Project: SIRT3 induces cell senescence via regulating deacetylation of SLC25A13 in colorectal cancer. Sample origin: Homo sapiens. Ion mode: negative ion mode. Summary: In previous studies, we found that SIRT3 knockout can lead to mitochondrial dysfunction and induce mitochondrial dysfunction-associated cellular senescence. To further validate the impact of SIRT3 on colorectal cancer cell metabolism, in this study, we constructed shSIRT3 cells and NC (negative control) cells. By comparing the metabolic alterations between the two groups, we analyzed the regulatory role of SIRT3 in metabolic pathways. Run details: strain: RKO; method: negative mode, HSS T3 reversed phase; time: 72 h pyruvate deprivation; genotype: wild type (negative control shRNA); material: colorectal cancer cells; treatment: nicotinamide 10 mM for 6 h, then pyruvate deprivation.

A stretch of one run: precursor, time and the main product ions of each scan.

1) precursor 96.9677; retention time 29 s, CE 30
M/Z:
78.9572,96.9675
Intensity:
100,21

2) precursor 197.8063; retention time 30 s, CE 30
M/Z:
61.9866,103.9184,122.8923,123.9002,141.9107,153.8983,154.9045,160.8403,162.8374,169.9058,197.8064
Intensity:
21,40,12,10,33,18,4,36,96,7,100

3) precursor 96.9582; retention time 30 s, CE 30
M/Z:
78.9572,96.9583
Intensity:
100,81

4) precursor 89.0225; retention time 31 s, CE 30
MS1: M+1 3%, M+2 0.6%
M/Z:
59.0121,60.9913,71.0120,89.0226
Intensity:
1,33,3,100

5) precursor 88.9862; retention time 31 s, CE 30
M/Z:
60.9914,71.0121,87.0070,88.9862
Intensity:
100,7,3,66

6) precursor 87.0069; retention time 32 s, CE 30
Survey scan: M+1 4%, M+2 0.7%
M/Z:
59.0122,68.7676,68.7714,74.7797,77.2890,79.4463,80.2420,80.6080,82.2891,87.0069
Intensity:
2,5,4,2,2,2,2,2,2,100

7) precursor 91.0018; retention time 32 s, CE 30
M/Z:
59.9036,62.9955,65.0127
Intensity:
56,91,100

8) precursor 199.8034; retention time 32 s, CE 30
M/Z:
61.9865,88.9859,99.9237,103.9184,110.9680,124.8896,125.8973,139.1111,143.9076,155.8942,156.1004,162.8374,164.8344,171.9030,183.1010,199.8034
Intensity:
15,2,5,30,5,9,8,6,20,12,2,58,56,5,5,100

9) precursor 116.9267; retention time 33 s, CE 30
M/Z:
59.0121,73.0277,74.0230,99.0069,99.9240,100.9239,116.9267
Intensity:
1,35,1,4,13,1,100

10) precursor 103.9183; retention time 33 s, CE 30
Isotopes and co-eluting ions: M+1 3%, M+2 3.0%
M/Z:
59.0119,72.9913,75.0070,87.9234,103.9184
Intensity:
3,9,7,4,100

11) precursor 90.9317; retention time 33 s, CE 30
M/Z:
62.9955,65.0126,69.9967,90.9317
Intensity:
1,1,1,100

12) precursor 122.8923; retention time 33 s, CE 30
M/Z:
82.0280,87.9234,94.0280,95.0120,96.0154,96.0436,105.9343,122.8923
Intensity:
4,41,28,100,3,9,14,70

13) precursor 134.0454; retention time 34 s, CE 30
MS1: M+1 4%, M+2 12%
M/Z:
92.0236,107.0344,134.0453
Intensity:
12,16,100

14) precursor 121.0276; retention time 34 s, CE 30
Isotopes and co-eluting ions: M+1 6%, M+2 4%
M/Z:
66.0330,93.0326,94.0280,108.0201,121.0276
Intensity:
1,1,21,1,100

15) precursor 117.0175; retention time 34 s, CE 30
M/Z:
59.0119,71.0483,73.0277,74.0228,74.0310,99.0069,99.9239,100.9242,117.0174
Intensity:
4,4,100,4,4,9,42,5,26

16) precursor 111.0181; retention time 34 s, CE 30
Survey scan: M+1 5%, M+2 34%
M/Z:
59.0121,67.0170,67.0286,68.0122,83.0484,87.8755,111.0181
Intensity:
1,1,1,2,1,1,100

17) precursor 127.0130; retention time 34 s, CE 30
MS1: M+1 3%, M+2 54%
M/Z:
82.0279,84.0073,84.0435,127.0130
Intensity:
20,4,7,100

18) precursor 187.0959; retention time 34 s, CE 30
M/Z:
59.0119,61.9866,87.9234,99.9239,115.9187,116.9266,122.8923,123.9445,125.0953,125.8715,126.0991,141.8663,143.8970,157.8613,159.8771,159.8915,169.0851,187.0960
Intensity:
6,37,8,21,11,7,28,5,96,31,6,100,6,17,64,8,6,81

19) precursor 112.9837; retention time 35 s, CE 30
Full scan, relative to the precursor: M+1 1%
M/Z:
68.9939,69.0328,85.0276,112.9842
Intensity:
100,18,14,8

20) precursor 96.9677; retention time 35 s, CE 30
M/Z:
78.9572,96.9675
Intensity:
100,17

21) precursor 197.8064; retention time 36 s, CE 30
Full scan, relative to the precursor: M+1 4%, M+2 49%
M/Z:
61.9866,87.9233,103.9184,122.8921,123.9001,141.9108,153.8982,154.9028,160.8403,162.8373,169.9057,197.8064
Intensity:
18,3,44,14,13,28,17,3,34,85,9,100

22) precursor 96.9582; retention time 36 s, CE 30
M/Z:
78.9572,79.9555,96.9582
Intensity:
100,3,84

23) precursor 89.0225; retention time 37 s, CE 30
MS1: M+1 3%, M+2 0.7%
M/Z:
59.0121,60.9914,71.0120,87.0069,89.0226
Intensity:
2,31,2,1,100

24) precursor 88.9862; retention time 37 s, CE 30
M/Z:
59.0120,60.9913,71.0119,87.0069,88.9861
Intensity:
6,100,4,5,62

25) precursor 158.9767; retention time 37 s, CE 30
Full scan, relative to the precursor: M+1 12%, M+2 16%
M/Z:
86.9919,102.9868,103.9875,114.9869,130.9817,131.9827,158.9767
Intensity:
5,32,3,5,100,11,6

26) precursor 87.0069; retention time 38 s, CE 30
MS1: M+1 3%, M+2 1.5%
M/Z:
53.6455,59.0121,68.7679,87.0069
Intensity:
2,3,9,100

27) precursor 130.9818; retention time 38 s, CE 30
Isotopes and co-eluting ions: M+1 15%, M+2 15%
M/Z:
69.0325,74.9920,85.0276,85.0638,87.0433,102.9868,103.9876,113.0223,130.9818
Intensity:
4,13,3,4,42,100,16,3,5

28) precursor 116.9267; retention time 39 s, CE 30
M/Z:
59.0119,73.0277,74.0308,99.0069,99.9239,100.9241,116.9267
Intensity:
1,40,2,4,15,2,100

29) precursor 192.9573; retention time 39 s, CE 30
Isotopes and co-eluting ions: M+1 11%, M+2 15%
M/Z:
61.9866,90.9317,148.9670,164.9622,165.9629,192.9573
Intensity:
100,10,3,92,9,16

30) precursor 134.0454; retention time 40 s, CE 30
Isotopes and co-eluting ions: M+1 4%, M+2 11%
M/Z:
92.0235,107.0344,108.0377,134.0453
Intensity:
12,16,1,100

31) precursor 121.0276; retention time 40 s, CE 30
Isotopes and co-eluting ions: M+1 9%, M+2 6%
M/Z:
92.9581,94.0280,108.0197,121.0276
Intensity:
2,19,1,100

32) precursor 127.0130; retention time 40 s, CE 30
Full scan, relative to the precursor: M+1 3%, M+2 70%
M/Z:
66.0599,69.9054,82.0280,83.0118,83.0482,84.0437,84.1166,127.0129
Intensity:
5,9,25,4,5,8,4,100

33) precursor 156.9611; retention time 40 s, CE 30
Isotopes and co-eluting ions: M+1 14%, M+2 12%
M/Z:
74.9920,102.9868,103.9876,113.0591,125.8713,128.9661,129.0025,129.9672,156.9611
Intensity:
7,97,11,7,8,100,21,11,46

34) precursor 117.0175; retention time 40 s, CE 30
M/Z:
59.0121,73.0277,74.0230,74.0309,99.0068,99.9240,100.9242,104.9843,117.0175
Intensity:
5,100,4,3,9,29,5,4,23

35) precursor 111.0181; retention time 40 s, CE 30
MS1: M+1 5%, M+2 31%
M/Z:
67.0169,68.0123,70.0280,83.0119,83.0482,84.0070,87.0764,90.0975,111.0181
Intensity:
1,2,2,2,1,1,1,1,100

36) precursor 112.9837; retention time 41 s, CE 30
M/Z:
68.9939,69.0328,84.9890,85.0276,112.9835
Intensity:
100,22,7,14,10

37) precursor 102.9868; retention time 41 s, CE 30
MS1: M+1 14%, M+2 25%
M/Z:
57.0329,59.0121,73.0278,74.9920,75.9928,87.9237
Intensity:
34,20,6,100,13,3

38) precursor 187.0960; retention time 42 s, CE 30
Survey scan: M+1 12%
M/Z:
59.0119,97.0638,125.0953,126.0986,143.8971,187.0959
Intensity:
5,4,100,7,3,79

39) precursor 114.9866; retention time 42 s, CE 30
M/Z:
59.0120,68.9054,71.0484,72.0436,74.0231,88.0388,98.0228,99.9241,102.9869,103.9879
Intensity:
57,49,40,52,98,62,91,19,100,11

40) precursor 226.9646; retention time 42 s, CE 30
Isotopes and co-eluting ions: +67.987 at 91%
M/Z:
102.9869,114.9869,130.9818,131.9827,158.9767,159.9779
Intensity:
5,10,88,8,100,13

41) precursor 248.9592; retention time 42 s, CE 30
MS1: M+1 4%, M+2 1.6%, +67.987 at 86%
M/Z:
112.9837
Intensity:
100

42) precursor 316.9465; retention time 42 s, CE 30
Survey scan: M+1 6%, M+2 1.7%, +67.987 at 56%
M/Z:
112.9837,180.9714
Intensity:
100,6

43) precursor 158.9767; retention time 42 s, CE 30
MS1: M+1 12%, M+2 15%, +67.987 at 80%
M/Z:
86.9920,102.9868,103.9876,114.9869,130.9818,131.9827,158.9769
Intensity:
6,31,3,8,100,12,6

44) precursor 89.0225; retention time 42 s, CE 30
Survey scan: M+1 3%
M/Z:
60.9913,71.0120,87.0071,89.0226
Intensity:
13,3,1,100

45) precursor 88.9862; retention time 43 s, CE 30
M/Z:
59.0119,60.9913,71.0120,79.9666,87.0072,88.9861
Intensity:
7,100,22,4,11,65

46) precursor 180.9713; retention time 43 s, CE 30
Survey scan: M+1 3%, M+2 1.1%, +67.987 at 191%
M/Z:
67.9854,112.9838
Intensity:
5,100

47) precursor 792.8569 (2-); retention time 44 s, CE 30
M/Z:
112.9837,180.9714,248.9592,316.9465,384.9339,452.9212,520.9083,588.8950
Intensity:
100,29,84,51,33,18,9,4

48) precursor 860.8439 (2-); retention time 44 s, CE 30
M/Z:
180.9714,248.9592,249.9624,316.9465,317.9499,384.9338,452.9211,520.9081,588.8950,656.8828,724.8685
Intensity:
33,100,3,75,3,43,37,20,9,4,4

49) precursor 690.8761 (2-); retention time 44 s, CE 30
M/Z:
112.9837,180.9713,248.9592,316.9464,384.9336,452.9207,520.9077,588.8958
Intensity:
100,21,56,34,17,12,8,4

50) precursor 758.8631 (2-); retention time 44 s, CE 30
M/Z:
112.9837,180.9713,248.9592,316.9464,384.9339,452.9212,520.9078,588.8956,656.8812
Intensity:
100,25,67,43,21,16,12,8,5

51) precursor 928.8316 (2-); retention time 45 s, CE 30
M/Z:
180.9713,248.9592,249.9625,316.9464,384.9337,452.9209,520.9080,588.8951,656.8822,724.8688,792.8564,860.8414
Intensity:
31,100,3,68,47,37,29,16,7,5,5,4

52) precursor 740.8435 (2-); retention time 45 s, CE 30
M/Z:
112.9837,180.9714,248.9592,316.9464,384.9337,452.9209
Intensity:
100,28,69,47,22,8

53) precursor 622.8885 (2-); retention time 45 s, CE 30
M/Z:
112.9837,180.9714,248.9592,316.9463,384.9339,452.9211,520.9110
Intensity:
100,20,49,26,12,7,3

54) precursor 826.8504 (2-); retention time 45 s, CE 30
M/Z:
180.9713,248.9592,249.9629,316.9464,317.9494,384.9336,452.9207,520.9080,588.8947,656.8824,724.8705,792.8563
Intensity:
36,100,4,65,3,35,27,24,20,14,9,7

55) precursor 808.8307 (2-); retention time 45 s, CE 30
M/Z:
112.9837,180.9713,248.9592,316.9464,384.9338,452.9210,520.9081,588.8938
Intensity:
100,30,84,58,33,18,7,3

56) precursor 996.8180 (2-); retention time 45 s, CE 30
M/Z:
180.9713,248.9592,249.9623,316.9464,317.9498,384.9337,452.9209,520.9080,588.8951,656.8823,724.8698,792.8565,860.8438,928.8314,996.8174,1064.8058
Intensity:
29,100,3,75,3,43,44,35,25,12,8,8,7,6,5,3

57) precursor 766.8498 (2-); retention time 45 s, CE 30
M/Z:
112.9837,180.9713,248.9592,316.9464,384.9338,452.9208,520.9079,588.8959,656.8830
Intensity:
100,23,64,38,20,15,12,8,4

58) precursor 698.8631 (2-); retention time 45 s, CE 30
M/Z:
112.9837,180.9713,248.9592,316.9464,384.9336,452.9210,520.9081,588.8956
Intensity:
100,22,55,32,16,10,8,4

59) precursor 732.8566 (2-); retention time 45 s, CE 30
M/Z:
112.9837,180.9713,248.9592,316.9464,384.9337,452.9209,520.9083,588.8953
Intensity:
100,23,61,38,19,14,11,6

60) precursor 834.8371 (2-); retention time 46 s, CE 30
M/Z:
180.9713,248.9592,249.9626,316.9464,384.9337,452.9211,520.9081,588.8951,656.8826,724.8699,792.8561
Intensity:
36,100,4,64,35,26,20,17,11,9,5

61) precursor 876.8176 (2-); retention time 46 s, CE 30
M/Z:
180.9713,248.9592,316.9464,384.9337,452.9210,520.9081,588.8950,656.8833
Intensity:
34,100,75,44,33,18,8,4

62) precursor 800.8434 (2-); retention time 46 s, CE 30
M/Z:
112.9837,180.9713,248.9592,249.9625,316.9464,384.9339,452.9210,520.9078,588.8950,656.8821,724.8696
Intensity:
100,27,73,3,44,23,20,16,12,8,4

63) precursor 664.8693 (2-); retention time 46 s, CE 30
M/Z:
96.8359,112.9838,180.9713,248.9592,249.9622,316.9464,384.9337,452.9209,520.9090
Intensity:
4,100,24,54,3,30,16,8,5

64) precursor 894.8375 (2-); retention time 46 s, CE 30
M/Z:
180.9713,248.9592,249.9626,316.9464,384.9339,418.8434,452.9211,486.8299,520.9079,526.8264,588.8950,594.8156,656.8826,712.7778,724.8698,792.8572,860.8443,928.8351
Intensity:
35,100,5,68,39,6,33,6,25,9,22,6,17,7,14,13,11,5

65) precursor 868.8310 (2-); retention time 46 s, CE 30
M/Z:
180.9713,248.9592,249.9616,316.9463,384.9336,392.8872,452.9207,460.8724,520.9079,528.8578,588.8945,596.8461,656.8837,724.8698,792.8566,860.8450,876.6920,1012.6647
Intensity:
33,100,5,68,41,7,32,8,25,7,21,6,16,12,10,5,6,5

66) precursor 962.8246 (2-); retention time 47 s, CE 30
M/Z:
248.9591,458.8401,504.8330,508.8162,526.8271,554.8144,576.8035,582.7697,594.8138,644.7909,650.7592,662.8016,690.7844,712.7776,758.7728,780.7654,848.7528,1040.6216
Intensity:
23,19,15,26,86,15,42,19,66,70,16,33,20,76,21,100,47,16

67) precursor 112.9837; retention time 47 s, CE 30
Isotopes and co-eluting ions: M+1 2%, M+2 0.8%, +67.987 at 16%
M/Z:
56.1270,79.2549,84.9887,85.9795,90.2949,96.8324,96.8392
Intensity:
13,15,19,13,16,71,100

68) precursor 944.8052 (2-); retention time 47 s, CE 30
M/Z:
626.7112,690.7504,694.6992,716.6805,758.7352,762.6922,774.6188,784.6642,808.7183,829.6660,830.6610,832.6175,852.6416,872.6116,890.5804,894.5949,1364.3704,1546.3424
Intensity:
82,57,58,63,51,43,82,66,75,57,67,45,79,100,47,97,44,53

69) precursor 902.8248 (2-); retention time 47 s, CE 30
M/Z:
333.0584,566.7527,588.7158,624.7125,650.6815,690.6783,726.6794,730.6728,748.6445,752.6331,766.6601,774.6219,788.6364,790.5955,792.6310,810.6395,828.6387,834.6420
Intensity:
28,28,24,27,36,97,23,29,33,25,33,100,29,27,29,30,23,31

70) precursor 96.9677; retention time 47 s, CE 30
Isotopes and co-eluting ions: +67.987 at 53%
M/Z:
78.9572,96.9677
Intensity:
100,18

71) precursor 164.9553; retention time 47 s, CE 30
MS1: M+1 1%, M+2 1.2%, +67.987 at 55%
M/Z:
78.9572,96.9677
Intensity:
18,100

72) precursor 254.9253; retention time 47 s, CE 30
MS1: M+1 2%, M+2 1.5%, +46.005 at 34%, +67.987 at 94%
M/Z:
78.9572,112.9836,186.9373,254.9251
Intensity:
31,6,100,4

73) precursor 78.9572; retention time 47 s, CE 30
M/Z:
78.9572
Intensity:
100

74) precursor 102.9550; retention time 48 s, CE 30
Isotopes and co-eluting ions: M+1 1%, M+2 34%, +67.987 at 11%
M/Z:
72.0072,74.0228,74.9602,102.9545
Intensity:
53,80,100,43
